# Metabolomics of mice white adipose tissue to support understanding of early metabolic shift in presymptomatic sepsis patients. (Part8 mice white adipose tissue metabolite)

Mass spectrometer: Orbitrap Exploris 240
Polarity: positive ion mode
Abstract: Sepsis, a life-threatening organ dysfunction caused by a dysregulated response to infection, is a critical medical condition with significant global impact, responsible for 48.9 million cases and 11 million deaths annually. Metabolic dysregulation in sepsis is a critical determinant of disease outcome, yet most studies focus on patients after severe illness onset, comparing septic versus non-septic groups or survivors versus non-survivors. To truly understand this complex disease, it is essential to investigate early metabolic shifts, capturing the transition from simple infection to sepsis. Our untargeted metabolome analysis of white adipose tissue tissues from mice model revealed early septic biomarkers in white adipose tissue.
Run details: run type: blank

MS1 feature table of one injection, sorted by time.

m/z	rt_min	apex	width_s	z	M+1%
177.956	13.10	6.9e4	29	-	-
469.329	13.10	6.0e4	5	-	-
491.309	13.11	8.4e4	45	-	-
471.795	13.11	6.6e4	7	-	-
168.102	13.11	6.0e4	11	-	-
245.051	13.11	5.0e4	6	-	-
716.553	13.12	8.8e4	8	-	-
135.102	13.12	8.2e4	38	-	-
541.450	13.12	8.0e4	5	-	-
187.133	13.12	7.4e4	24	-	-
429.369	13.12	7.3e4	5	-	-
213.159	13.12	7.3e4	4	-	-
467.301	13.12	6.5e4	6	-	-
89.964	13.12	6.0e4	30	-	-
315.253	13.12	5.9e4	10	-	-
336.326	13.12	5.6e4	13	-	-
206.988	13.13	6.6e4	11	-	-
134.997	13.13	5.7e4	7	-	-
288.290	13.13	5.4e4	11	-	-
199.126	13.14	6.6e4	13	-	-
350.326	13.14	6.4e4	12	-	-
213.185	13.15	7.3e4	24	-	-
196.126	13.15	6.0e4	7	-	-
347.125	13.15	5.9e4	7	-	-
673.529	13.15	5.4e4	5	-	-
608.385	13.15	5.1e4	6	-	-
192.008	13.16	6.2e4	25	-	-
313.310	13.16	6.2e4	28	-	-
225.111	13.16	6.1e4	5	-	-
229.199	13.16	4.9e4	6	-	-
549.507	13.17	6.7e4	13	-	-
760.464	13.19	9.6e4	24	-	-
93.070	13.19	6.2e4	5	-	-
445.289	13.19	5.8e4	7	-	-
123.055	13.19	5.4e4	22	-	-
628.382	13.19	4.7e4	11	-	-
631.392	13.20	7.4e4	22	-	-
172.170	13.20	6.9e4	27	-	-
376.820	13.20	6.3e4	9	-	-
431.778	13.20	5.8e4	5	-	-
207.174	13.20	5.8e4	7	-	-
144.102	13.20	5.8e4	6	-	-
615.455	13.20	5.7e4	5	-	-
143.107	13.20	5.6e4	11	-	-
114.055	13.20	5.5e4	9	-	-
672.525	13.21	1.6e5	9	-	-
543.842	13.21	9.4e4	28	-	-
215.126	13.21	7.0e4	40	-	-
503.799	13.21	6.8e4	21	-	-
521.829	13.21	6.1e4	4	-	-
563.467	13.21	5.1e4	8	-	-
256.300	13.21	4.7e4	3	-	-
628.499	13.22	2.3e5	9	1	32
361.222	13.22	6.1e4	16	-	-
121.954	13.22	5.6e4	14	-	-
203.107	13.22	5.2e4	4	-	-
601.375	13.23	6.2e4	9	-	-
152.969	13.23	5.9e4	16	-	-
198.149	13.23	5.1e4	7	-	-
243.195	13.24	7.4e4	24	-	-
135.102	13.24	7.0e4	9	-	-
719.703	13.24	6.9e4	27	-	-
684.203	13.24	6.6e4	4	-	-
253.946	13.24	5.7e4	12	-	-
384.838	13.24	5.7e4	12	-	-
245.051	13.24	4.7e4	7	-	-
668.685	13.25	7.8e4	9	-	-
106.086	13.25	6.1e4	6	-	-
584.473	13.26	2.5e5	10	-	-
193.122	13.26	8.7e4	146	-	-
287.269	13.26	7.8e4	26	-	-
168.102	13.26	7.0e4	23	-	-
268.227	13.26	6.3e4	7	-	-
135.080	13.26	6.1e4	4	-	-
566.570	13.26	5.9e4	11	-	-
513.416	13.26	4.8e4	8	-	-
158.962	13.27	7.6e4	41	-	-
177.112	13.27	5.9e4	6	-	-
313.178	13.27	5.5e4	7	-	-
229.143	13.28	6.5e4	10	-	-
328.012	13.28	5.9e4	13	-	-
67.054	13.28	5.8e4	18	-	-
133.959	13.28	5.7e4	17	-	-
135.969	13.28	5.4e4	5	-	-
585.477	13.30	9.2e4	9	-	-
331.889	13.30	8.1e4	26	-	-
380.337	13.30	7.6e4	62	-	-
197.117	13.30	7.5e4	62	-	-
448.350	13.30	6.7e4	21	-	-
521.829	13.30	6.4e4	7	-	-
130.123	13.30	6.1e4	3	-	-
210.111	13.30	5.4e4	5	-	-
98.079	13.31	9.0e4	143	-	-
557.348	13.31	7.9e4	35	-	-
300.290	13.31	7.1e4	3	-	-
614.484	13.31	6.4e4	13	-	-
315.253	13.31	6.1e4	12	-	-
114.055	13.31	5.7e4	6	-	-
312.854	13.31	5.0e4	6	-	-
744.453	13.32	5.9e4	7	-	-
540.447	13.33	2.8e5	11	-	-
565.855	13.33	8.0e4	7	-	-
319.284	13.33	7.8e4	12	-	-
376.820	13.33	6.6e4	8	-	-
119.086	13.33	6.1e4	24	-	-
311.295	13.33	5.6e4	9	-	-
472.780	13.34	9.2e4	207	-	-
129.048	13.34	7.6e4	9	-	-
185.154	13.34	7.5e4	53	-	-
552.483	13.34	7.1e4	12	-	-
157.086	13.34	6.8e4	5	-	-
160.982	13.34	6.3e4	18	-	-
700.261	13.34	6.1e4	11	-	-
431.778	13.34	5.5e4	7	-	-
309.241	13.34	4.7e4	6	-	-
653.407	13.34	4.7e4	6	-	-
207.159	13.35	6.7e4	7	-	-
187.096	13.35	6.6e4	23	-	-
700.427	13.35	5.1e4	8	-	-
541.451	13.36	1.0e5	9	-	-
656.494	13.36	7.5e4	9	-	-
143.107	13.36	7.2e4	7	-	-
496.421	13.37	2.7e5	11	-	-
337.272	13.37	7.5e4	21	-	-
97.101	13.37	6.7e4	46	-	-
359.243	13.37	6.6e4	12	-	-
514.790	13.37	6.4e4	5	-	-
288.290	13.37	6.1e4	7	-	-
155.047	13.37	5.5e4	24	-	-
440.267	13.37	4.8e4	7	-	-
313.178	13.39	5.9e4	7	-	-
469.295	13.40	7.3e4	5	-	-
397.271	13.40	6.4e4	14	-	-
601.374	13.40	5.6e4	5	-	-
612.468	13.42	1.0e5	15	-	-
573.358	13.42	7.5e4	13	-	-
489.315	13.42	7.0e4	8	-	-
549.507	13.42	6.8e4	30	-	-
93.070	13.42	6.2e4	5	-	-
675.417	13.42	5.4e4	6	-	-
497.424	13.43	9.2e4	9	-	-
511.328	13.43	6.8e4	18	-	-
452.395	13.44	2.3e5	11	1	24
244.227	13.44	6.8e4	32	-	-
579.361	13.44	6.5e4	10	-	-
218.211	13.44	6.4e4	11	-	-
125.107	13.44	6.1e4	5	-	-
156.102	13.45	7.6e4	16	-	-
608.385	13.45	6.8e4	9	-	-
716.437	13.45	6.7e4	5	-	-
196.126	13.45	6.7e4	15	-	-
153.127	13.45	6.2e4	13	-	-
207.174	13.46	7.1e4	11	-	-
148.097	13.46	6.6e4	8	-	-
160.982	13.46	6.1e4	7	-	-
454.767	13.46	5.9e4	6	-	-
566.570	13.46	5.7e4	9	-	-
587.868	13.47	7.0e4	8	-	-
469.329	13.47	6.5e4	24	-	-
225.185	13.47	6.4e4	20	-	-
521.829	13.47	6.1e4	4	-	-
304.942	13.48	6.5e4	7	-	-
135.102	13.48	5.9e4	8	-	-
193.159	13.49	6.8e4	14	-	-
300.290	13.50	7.0e4	26	-	-
237.221	13.50	6.9e4	11	-	-
195.101	13.50	5.3e4	6	-	-
568.442	13.51	1.2e5	8	-	-
609.882	13.51	7.6e4	20	-	-
184.133	13.51	7.5e4	53	-	-
719.703	13.51	6.8e4	31	-	-
213.160	13.51	6.6e4	13	-	-
522.753	13.51	5.4e4	5	-	-
141.001	13.51	5.2e4	4	-	-
512.415	13.53	7.4e4	32	-	-
744.453	13.53	6.2e4	7	-	-
555.354	13.53	5.5e4	6	-	-
691.351	13.54	7.5e4	13	-	-
142.123	13.54	6.1e4	4	-	-
150.112	13.54	5.8e4	15	-	-
93.070	13.54	5.3e4	3	-	-
136.990	13.55	7.6e4	63	-	-
154.123	13.55	6.8e4	26	-	-
434.852	13.55	6.8e4	49	-	-
551.346	13.55	5.9e4	5	-	-
427.391	13.56	2.1e5	6	-	-
303.289	13.56	1.5e5	11	-	-
469.296	13.56	7.5e4	5	-	-
384.838	13.56	6.0e4	16	-	-
127.075	13.57	7.7e4	51	-	-
508.457	13.57	7.1e4	16	-	-
206.988	13.57	6.8e4	13	-	-
804.489	13.58	7.3e4	16	-	-
270.279	13.58	6.4e4	6	-	-
133.962	13.58	6.4e4	5	-	-
454.767	13.58	5.5e4	5	-	-
700.427	13.58	5.0e4	9	-	-
246.243	13.59	6.1e4	11	-	-
614.483	13.59	6.0e4	8	-	-
319.284	13.59	5.9e4	10	-	-
